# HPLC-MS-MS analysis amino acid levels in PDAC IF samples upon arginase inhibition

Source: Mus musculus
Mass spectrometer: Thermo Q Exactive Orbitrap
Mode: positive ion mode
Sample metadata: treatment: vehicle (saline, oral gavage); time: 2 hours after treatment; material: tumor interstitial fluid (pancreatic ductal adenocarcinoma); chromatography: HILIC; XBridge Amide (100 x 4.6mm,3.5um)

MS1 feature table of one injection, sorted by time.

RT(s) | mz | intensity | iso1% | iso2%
180 | 473.2638 | 3.2e4 | - | -
182 | 116.0705 | 6.4e5 | - | -
182 | 83.0629 | 8.7e4 | - | -
182 | 491.2913 | 4.4e4 | - | -
182 | 181.0367 | 2.9e4 | - | -
183 | 234.1849 | 1.9e5 | 17 | -
187 | 492.3230 | 2.4e5 | 29 | 6
188 | 483.6456 | 4.7e4 | - | -
193 | 430.3787 | 2.9e5 | - | -
193 | 483.9802 | 4.8e4 | - | -
194 | 463.3311 | 6.1e5 | 35 | -
194 | 429.3721 | 2.3e5 | - | -
194 | 444.2976 | 1.0e5 | - | -
194 | 490.3441 | 6.4e4 | - | -
194 | 436.3267 | 6.1e4 | - | -
194 | 389.2534 | 3.2e4 | 52 | -
194 | 405.5237 | 3.0e4 | - | -
197 | 421.2843 | 6.2e5 | 29 | -
197 | 83.0621 | 1.0e5 | - | -
197 | 83.0633 | 8.2e4 | - | -
197 | 371.3149 | 5.0e4 | - | -
197 | 372.2410 | 4.8e4 | - | -
197 | 464.3131 | 4.5e4 | - | -
198 | 420.3313 | 2.7e5 | - | -
198 | 379.2374 | 1.7e5 | 26 | -
198 | 369.3510 | 1.7e5 | - | -
198 | 462.1459 | 1.4e5 | - | -
198 | 457.2840 | 1.4e5 | - | -
198 | 480.1564 | 1.3e5 | - | -
198 | 488.3241 | 1.0e5 | 26 | -
198 | 371.1008 | 7.7e4 | - | -
198 | 463.1297 | 7.6e4 | - | -
198 | 366.3726 | 7.3e4 | - | -
198 | 436.2812 | 5.1e4 | - | -
198 | 272.2218 | 4.5e4 | - | -
198 | 482.1536 | 3.8e4 | - | -
198 | 474.3782 | 3.6e4 | - | -
198 | 264.1311 | 2.9e4 | - | -
200 | 244.1905 | 7.8e5 | 15 | -
200 | 460.2931 | 4.2e5 | 17 | -
200 | 416.2667 | 3.5e5 | - | -
200 | 365.2217 | 2.7e5 | - | -
200 | 209.1534 | 1.5e5 | - | -
200 | 419.3149 | 1.1e5 | - | -
200 | 198.1849 | 1.0e5 | - | -
200 | 173.1322 | 7.3e4 | - | -
200 | 355.3677 | 7.0e4 | - | -
200 | 444.3795 | 7.0e4 | - | -
200 | 488.3936 | 7.0e4 | - | -
200 | 458.2166 | 6.0e4 | - | -
200 | 208.1693 | 6.0e4 | - | -
200 | 163.1480 | 5.9e4 | - | -
200 | 445.6350 | 4.7e4 | 60 | -
200 | 181.1584 | 3.6e4 | - | -
201 | 226.1799 | 4.6e5 | 13 | -
201 | 424.2815 | 2.2e5 | 30 | -
201 | 413.2295 | 1.6e5 | - | -
201 | 455.2530 | 1.4e5 | - | -
201 | 172.1152 | 1.1e5 | - | -
201 | 389.0948 | 9.8e4 | - | -
201 | 360.1802 | 9.4e4 | - | -
201 | 481.2230 | 9.3e4 | - | -
201 | 408.3069 | 8.0e4 | - | -
201 | 403.1099 | 7.4e4 | - | -
201 | 474.2480 | 7.4e4 | - | -
201 | 163.0751 | 6.5e4 | - | -
201 | 480.2497 | 5.9e4 | - | -
201 | 374.3628 | 5.6e4 | - | -
201 | 472.3982 | 5.3e4 | - | -
201 | 209.1772 | 5.1e4 | - | -
201 | 340.3569 | 4.3e4 | - | -
203 | 122.0810 | 5.6e5 | - | -
203 | 446.3831 | 4.5e5 | - | -
203 | 427.2348 | 4.4e5 | 24 | -
203 | 352.3204 | 4.1e5 | 31 | -
203 | 421.2321 | 3.9e5 | - | -
203 | 392.2537 | 3.2e5 | - | -
203 | 407.1375 | 3.1e5 | 24 | -
203 | 354.3361 | 2.7e5 | 27 | -
203 | 346.3311 | 2.5e5 | 26 | -
203 | 450.3070 | 2.5e5 | - | -
203 | 494.2060 | 2.2e5 | - | -
203 | 430.2220 | 1.9e5 | - | -
203 | 313.1429 | 1.9e5 | - | -
203 | 452.3360 | 1.9e5 | - | -
203 | 485.2883 | 1.8e5 | 36 | -
203 | 457.2446 | 1.7e5 | 27 | -
203 | 443.2401 | 1.7e5 | - | -
203 | 435.1562 | 1.6e5 | - | -
203 | 323.1748 | 1.2e5 | - | -
203 | 364.3416 | 1.2e5 | - | -
203 | 437.1504 | 9.9e4 | - | -
203 | 391.1639 | 9.3e4 | - | -
203 | 422.1852 | 9.1e4 | - | -
203 | 411.3453 | 8.8e4 | - | -
203 | 480.4248 | 7.3e4 | - | -
203 | 402.3571 | 6.9e4 | - | -
203 | 421.1743 | 6.8e4 | - | -
203 | 373.1204 | 6.7e4 | - | -
203 | 422.3831 | 6.5e4 | - | -
203 | 355.2237 | 6.3e4 | - | -
203 | 106.0862 | 6.3e4 | - | -
203 | 314.2684 | 5.2e4 | - | -
204 | 381.2969 | 7.4e5 | 19 | -
204 | 409.2802 | 4.3e5 | 23 | -
204 | 369.1820 | 4.1e5 | 34 | -
204 | 422.3105 | 3.3e5 | - | -
204 | 380.3365 | 2.9e5 | - | -
204 | 439.2810 | 2.4e5 | - | -
204 | 336.3255 | 2.3e5 | - | -
204 | 98.3201 | 2.2e5 | - | -
204 | 430.2089 | 1.9e5 | - | -
204 | 383.3150 | 1.9e5 | - | -
204 | 326.3047 | 1.6e5 | - | -
204 | 452.3939 | 1.5e5 | - | -
204 | 473.3203 | 1.4e5 | - | -
204 | 407.3007 | 1.3e5 | - | -
204 | 451.1507 | 1.2e5 | - | -
204 | 332.1489 | 1.2e5 | - | -
204 | 416.3728 | 1.1e5 | - | -
204 | 467.3124 | 1.1e5 | - | -
204 | 423.3074 | 1.0e5 | - | -
204 | 330.1460 | 1.0e5 | - | -
204 | 108.5765 | 9.2e4 | - | -
204 | 103.5524 | 9.1e4 | - | -
204 | 392.2919 | 9.1e4 | - | -
204 | 387.1370 | 7.6e4 | - | -
205 | 388.3417 | 7.4e5 | 22 | 13
205 | 263.1275 | 2.4e5 | - | -
205 | 459.3070 | 2.3e5 | - | -
205 | 413.1951 | 2.0e5 | - | -
205 | 336.3102 | 1.9e5 | - | -
205 | 279.1223 | 1.8e5 | - | -
205 | 127.0388 | 1.7e5 | - | -
205 | 350.3263 | 1.4e5 | - | -
205 | 253.2523 | 1.3e5 | - | -
205 | 415.2806 | 1.3e5 | - | -
205 | 267.2680 | 1.3e5 | - | -
205 | 281.2471 | 1.3e5 | - | -
205 | 277.1069 | 1.2e5 | - | -
205 | 328.3204 | 9.8e4 | - | -
205 | 243.1012 | 8.7e4 | - | -
205 | 487.3389 | 8.2e4 | - | -
205 | 361.2326 | 7.2e4 | - | -
205 | 170.1286 | 6.1e4 | - | -
207 | 108.0579 | 4.8e5 | - | -
207 | 299.2575 | 4.7e5 | 21 | -
207 | 468.3889 | 4.3e5 | 29 | -
207 | 482.4042 | 3.8e5 | 36 | -
207 | 424.3621 | 3.4e5 | - | -
207 | 176.1068 | 2.7e5 | - | -
207 | 107.0853 | 1.9e5 | - | -
207 | 394.3524 | 1.9e5 | - | -
207 | 429.2264 | 1.8e5 | - | -
207 | 401.3251 | 1.8e5 | - | -
207 | 340.0844 | 1.8e5 | - | -
207 | 129.0544 | 1.7e5 | - | -
207 | 414.9068 | 1.5e5 | - | -
207 | 496.4199 | 1.4e5 | - | -
207 | 370.3309 | 1.3e5 | - | -
207 | 262.2012 | 1.3e5 | - | -
207 | 443.3331 | 1.3e5 | - | -
207 | 487.3596 | 1.1e5 | - | -
207 | 484.3651 | 1.1e5 | - | -
207 | 418.2426 | 8.5e4 | - | -
207 | 393.5733 | 7.4e4 | - | -
207 | 149.0595 | 5.9e4 | - | -
208 | 331.2837 | 7.1e5 | 19 | -
208 | 341.3042 | 5.9e5 | 24 | -
208 | 103.8014 | 4.7e5 | - | -
208 | 489.3172 | 4.4e5 | - | -
208 | 397.2920 | 3.7e5 | - | -
208 | 67.0417 | 3.4e5 | - | -
208 | 438.3780 | 3.0e5 | 35 | -
208 | 165.0756 | 2.7e5 | - | -
208 | 473.2280 | 2.7e5 | - | -
208 | 113.2902 | 2.6e5 | - | -
208 | 117.0697 | 2.4e5 | - | -
208 | 473.3430 | 1.6e5 | - | -
208 | 308.2789 | 1.5e5 | - | -
208 | 300.2893 | 1.4e5 | - | -
208 | 104.0522 | 1.3e5 | - | -
208 | 476.3206 | 1.3e5 | - | -
208 | 149.0960 | 1.2e5 | - | -
208 | 108.3088 | 1.2e5 | - | -
208 | 353.2678 | 1.2e5 | - | -
208 | 115.0542 | 1.2e5 | - | -
208 | 467.1818 | 1.1e5 | - | -
208 | 374.3251 | 1.1e5 | - | -
208 | 376.3030 | 9.9e4 | - | -
208 | 97.5789 | 8.6e4 | - | -
208 | 381.3150 | 8.3e4 | - | -
208 | 113.5411 | 7.3e4 | - | -
208 | 61.0284 | 7.1e4 | - | -
208 | 60.0635 | 6.5e4 | - | -
209 | 392.3373 | 6.9e5 | 25 | -
209 | 474.4139 | 2.9e5 | - | -
209 | 445.2915 | 2.2e5 | - | -
209 | 308.2217 | 2.0e5 | - | -
209 | 147.0649 | 1.7e5 | - | -
209 | 461.2867 | 1.7e5 | - | -
209 | 91.0540 | 1.3e5 | - | -
209 | 388.3049 | 1.3e5 | - | -
209 | 453.5185 | 9.8e4 | - | -
209 | 105.8980 | 9.6e4 | - | -
209 | 448.3623 | 9.6e4 | - | -
209 | 339.1360 | 8.6e4 | - | -
209 | 265.2524 | 8.5e4 | - | -
209 | 69.0321 | 7.9e4 | - | -
209 | 203.1063 | 7.6e4 | - | -
209 | 388.2141 | 6.6e4 | - | -
209 | 109.2968 | 5.9e4 | - | -
211 | 400.3781 | 5.0e5 | - | -
211 | 133.0644 | 5.0e5 | - | -
211 | 118.0649 | 3.9e5 | - | -
211 | 432.1354 | 2.3e5 | - | -
211 | 132.0807 | 1.8e5 | - | -
211 | 352.3051 | 1.6e5 | - | -
211 | 281.1016 | 1.3e5 | - | -
211 | 134.0962 | 1.2e5 | - | -
211 | 446.2160 | 1.0e5 | - | -
211 | 254.2111 | 8.7e4 | - | -
212 | 383.2186 | 4.4e5 | - | -
212 | 121.0646 | 4.3e5 | - | -
212 | 457.1700 | 4.0e5 | - | -
212 | 413.2666 | 3.7e5 | - | -
212 | 327.2527 | 3.2e5 | 34 | -
212 | 367.2447 | 3.1e5 | - | -
212 | 295.0127 | 3.0e5 | - | -
212 | 257.0569 | 2.9e5 | - | -
212 | 453.2088 | 2.7e5 | - | -
212 | 339.2886 | 2.3e5 | - | -
212 | 279.0389 | 2.2e5 | - | -
212 | 405.3198 | 2.0e5 | - | -
212 | 298.0832 | 2.0e5 | - | -
212 | 331.1297 | 1.9e5 | - | -
212 | 484.3834 | 1.6e5 | - | -
212 | 105.0690 | 1.5e5 | - | -
212 | 396.3311 | 1.5e5 | - | -
212 | 348.2734 | 1.4e5 | - | -
212 | 369.1691 | 1.2e5 | - | -
212 | 346.2578 | 1.1e5 | - | -
212 | 460.2683 | 1.1e5 | - | -
212 | 434.3828 | 1.1e5 | - | -
212 | 431.9040 | 1.0e5 | - | -
212 | 414.8989 | 9.9e4 | - | -
212 | 131.0813 | 9.7e4 | - | -
212 | 85.0276 | 8.4e4 | - | -
212 | 436.3993 | 6.8e4 | - | -
212 | 159.0802 | 6.7e4 | - | -
214 | 267.1223 | 6.4e5 | 17 | -
214 | 372.3466 | 3.8e5 | - | -
214 | 356.3515 | 3.8e5 | 22 | -
214 | 256.2267 | 3.3e5 | - | -
214 | 384.7717 | 2.2e5 | 52 | -
214 | 412.3265 | 2.0e5 | - | -
214 | 420.2865 | 1.7e5 | - | -
214 | 440.3572 | 1.5e5 | - | -
214 | 192.1380 | 1.3e5 | - | -
214 | 320.0653 | 1.1e5 | - | -
214 | 316.2840 | 1.1e5 | - | -
214 | 485.1926 | 1.0e5 | - | -
214 | 426.3235 | 7.0e4 | - | -
215 | 456.3519 | 4.4e5 | - | -
215 | 443.2764 | 4.1e5 | - | -
215 | 343.1875 | 3.0e5 | - | -
215 | 427.3024 | 2.3e5 | 41 | 33
215 | 404.2994 | 1.9e5 | - | -
215 | 394.2711 | 1.8e5 | - | -
215 | 408.3681 | 1.8e5 | - | -
215 | 242.2111 | 1.5e5 | - | -
215 | 313.2730 | 1.3e5 | - | -
215 | 477.3568 | 1.2e5 | 75 | -
215 | 406.3157 | 8.9e4 | - | -
215 | 368.3000 | 8.0e4 | - | -
216 | 469.1612 | 6.2e5 | 31 | -
216 | 315.1099 | 5.0e5 | 18 | -
216 | 250.1774 | 4.1e5 | - | -
216 | 477.2818 | 3.5e5 | 29 | -
216 | 438.2970 | 2.1e5 | - | -
216 | 288.2528 | 2.1e5 | - | -
216 | 211.1690 | 1.7e5 | - | -
216 | 376.1744 | 1.7e5 | - | -
216 | 439.1138 | 1.7e5 | - | -
216 | 146.1649 | 1.4e5 | - | -
216 | 485.8559 | 1.3e5 | - | -
216 | 193.1584 | 1.3e5 | - | -
216 | 401.3815 | 1.3e5 | - | -
216 | 329.1490 | 1.2e5 | - | -
216 | 118.3145 | 1.2e5 | - | -
216 | 449.3257 | 9.2e4 | - | -
216 | 369.2627 | 8.5e4 | - | -
216 | 397.1036 | 7.5e4 | - | -
216 | 429.1895 | 7.5e4 | - | -
218 | 418.1854 | 5.1e5 | - | -
218 | 370.2772 | 4.8e5 | - | -
218 | 473.2907 | 3.0e5 | - | -
218 | 476.2725 | 2.6e5 | - | -
218 | 410.2662 | 2.4e5 | 36 | -
218 | 401.1586 | 2.3e5 | 21 | -
218 | 463.3419 | 2.3e5 | 39 | -
218 | 269.1281 | 2.3e5 | - | -
218 | 371.2789 | 2.2e5 | - | -
218 | 422.3009 | 2.0e5 | - | -
218 | 441.3288 | 1.8e5 | 63 | -
218 | 489.2585 | 1.6e5 | - | -
218 | 451.3000 | 1.4e5 | - | -
218 | 239.1275 | 1.3e5 | - | -
218 | 414.2844 | 1.2e5 | - | -
218 | 407.2292 | 1.2e5 | - | -
218 | 424.3177 | 1.1e5 | - | -
218 | 491.2612 | 7.6e4 | - | -
218 | 170.1287 | 7.4e4 | - | -
219 | 266.1514 | 4.5e5 | - | -
219 | 403.1747 | 3.4e5 | - | -
219 | 286.2485 | 3.0e5 | - | -
219 | 96.9216 | 2.7e5 | - | -
219 | 112.8955 | 2.4e5 | - | -
219 | 283.1173 | 2.0e5 | - | -
219 | 404.1785 | 1.6e5 | - | -
219 | 471.3372 | 1.5e5 | - | -
219 | 236.1617 | 1.4e5 | - | -
219 | 319.2261 | 1.3e5 | - | -
219 | 252.1359 | 1.3e5 | - | -
219 | 449.3074 | 1.2e5 | - | -
219 | 381.1585 | 1.2e5 | - | -
219 | 368.2618 | 1.1e5 | - | -
219 | 493.3501 | 1.1e5 | - | -
219 | 413.2979 | 1.0e5 | - | -
219 | 114.8926 | 1.0e5 | - | -
219 | 365.1847 | 1.0e5 | - | -
219 | 447.2001 | 9.8e4 | - | -
219 | 449.2505 | 9.3e4 | - | -
219 | 105.0697 | 8.9e4 | - | -
219 | 228.2318 | 7.7e4 | - | -
219 | 175.1480 | 6.7e4 | - | -
219 | 269.1746 | 6.0e4 | - | -
220 | 166.0860 | 5.5e5 | - | -
220 | 316.2113 | 4.0e5 | 23 | -
220 | 441.1302 | 3.9e5 | - | -
220 | 134.0598 | 3.4e5 | - | -
220 | 485.3559 | 3.3e5 | 41 | -
220 | 457.3236 | 1.9e5 | 52 | -
220 | 390.0709 | 1.7e5 | - | -
220 | 303.2313 | 1.6e5 | - | -
220 | 427.3267 | 1.6e5 | - | -
220 | 472.3469 | 1.6e5 | - | -
220 | 477.2452 | 1.4e5 | - | -
220 | 412.2898 | 1.4e5 | - | -
220 | 80.9477 | 1.4e5 | - | -
220 | 479.3364 | 1.4e5 | 42 | -
220 | 369.2741 | 1.4e5 | - | -
220 | 461.2265 | 1.4e5 | - | -
220 | 357.1591 | 1.3e5 | - | -
220 | 384.2950 | 1.2e5 | - | -
220 | 493.2761 | 1.2e5 | - | -
220 | 428.3204 | 1.2e5 | - | -
220 | 200.1643 | 1.1e5 | - | -
220 | 254.2475 | 1.0e5 | - | -
220 | 211.0962 | 9.8e4 | - | -
220 | 272.2332 | 9.2e4 | - | -
220 | 149.0595 | 8.6e4 | - | -
220 | 382.2578 | 8.1e4 | - | -
220 | 233.0780 | 7.8e4 | - | -
220 | 454.2783 | 7.7e4 | - | -
220 | 244.1540 | 7.5e4 | - | -
220 | 324.2377 | 7.3e4 | - | -
220 | 290.1958 | 5.2e4 | - | -
222 | 456.3159 | 1.6e5 | - | -
222 | 240.2318 | 1.5e5 | - | -
222 | 325.2364 | 1.2e5 | - | -
222 | 442.3001 | 9.8e4 | - | -
223 | 243.1826 | 8.4e4 | - | -
223 | 450.3159 | 3.6e4 | - | -
225 | 354.2478 | 5.1e4 | - | -
226 | 216.1955 | 4.7e4 | - | -
226 | 472.3283 | 4.6e4 | - | -
226 | 245.1379 | 3.5e4 | - | -
228 | 264.1803 | 1.0e5 | - | -
228 | 229.1431 | 9.5e4 | - | -
228 | 100.0392 | 5.5e4 | - | -
228 | 494.3415 | 4.0e4 | - | -
228 | 463.2298 | 4.0e4 | - | -
229 | 486.3265 | 7.3e4 | - | -
231 | 90.0912 | 3.1e5 | - | -
231 | 458.3314 | 1.9e5 | 25 | -
231 | 184.0731 | 1.5e5 | - | -
231 | 414.3051 | 1.3e5 | - | -
231 | 479.2606 | 1.0e5 | 22 | -
231 | 443.3077 | 9.2e4 | 47 | -
231 | 421.2947 | 4.8e4 | - | -
231 | 402.3932 | 4.3e4 | - | -
231 | 413.2789 | 4.0e4 | - | -
231 | 434.7791 | 3.4e4 | - | -
231 | 86.0235 | 3.2e4 | - | -
232 | 465.3194 | 1.0e5 | 33 | -
232 | 487.3336 | 1.0e5 | 48 | -
232 | 398.7610 | 8.4e4 | 49 | -
232 | 279.2315 | 4.6e4 | - | -
234 | 419.1693 | 3.0e5 | 22 | -
